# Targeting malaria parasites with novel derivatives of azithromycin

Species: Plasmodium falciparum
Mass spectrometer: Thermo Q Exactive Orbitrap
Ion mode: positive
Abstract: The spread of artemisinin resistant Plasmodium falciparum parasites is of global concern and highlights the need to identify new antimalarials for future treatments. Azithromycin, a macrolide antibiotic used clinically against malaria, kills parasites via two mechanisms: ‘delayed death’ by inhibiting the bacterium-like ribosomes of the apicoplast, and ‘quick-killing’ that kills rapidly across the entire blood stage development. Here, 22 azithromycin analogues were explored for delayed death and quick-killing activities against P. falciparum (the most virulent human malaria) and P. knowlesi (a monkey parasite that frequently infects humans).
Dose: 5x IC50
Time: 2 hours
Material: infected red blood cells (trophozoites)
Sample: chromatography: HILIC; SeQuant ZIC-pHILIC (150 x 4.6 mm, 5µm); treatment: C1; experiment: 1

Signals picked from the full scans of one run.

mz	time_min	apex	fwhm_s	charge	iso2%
451.008	10.57	2.7e5	29	-	-
239.065	10.63	1.1e6	7	-	-
235.080	10.63	2.2e5	14	-	-
261.041	10.63	2.2e5	6	-	-
162.076	10.65	2.4e5	10	-	-
362.241	10.77	3.3e5	69	-	-
337.679	10.79	2.5e5	10	-	-
132.102	10.80	1.2e6	13	1	-
358.918	10.80	3.5e5	73	-	-
274.934	10.80	2.4e5	76	-	-
168.946	10.82	2.1e6	165	-	-
234.918	10.82	1.7e6	167	-	-
318.900	10.82	7.7e5	76	-	-
526.884	10.82	5.4e5	80	1	-
446.845	10.82	3.3e5	161	-	-
128.953	10.83	6.1e6	177	-	-
464.883	10.83	3.0e5	82	1	-
694.847	10.83	2.2e5	75	-	-
252.928	10.85	3.8e5	74	-	-
380.900	10.86	5.5e5	73	-	-
274.910	10.88	9.5e5	80	-	-
296.918	10.88	8.2e5	82	1	-
212.936	10.88	3.1e5	71	-	-
402.882	10.90	3.2e5	75	1	-
227.114	10.91	5.0e5	28	-	-
380.874	10.93	3.4e5	72	-	-
548.866	10.93	3.0e5	142	1	-
610.865	10.93	2.4e5	74	1	-
340.881	10.94	6.5e5	74	-	-
171.113	10.96	3.2e5	154	1	-
384.187	10.99	8.3e5	22	1	-
632.847	10.99	3.1e5	158	-	-
318.165	10.99	2.8e5	25	-	-
716.829	11.10	3.2e5	157	-	-
289.158	11.10	2.6e5	27	-	-
150.058	11.17	1.3e6	14	-	-
127.073	11.20	3.7e6	17	1	-
205.097	11.26	2.5e5	17	-	-
239.106	11.32	1.7e6	4	1	-
261.088	11.32	4.3e5	5	-	-
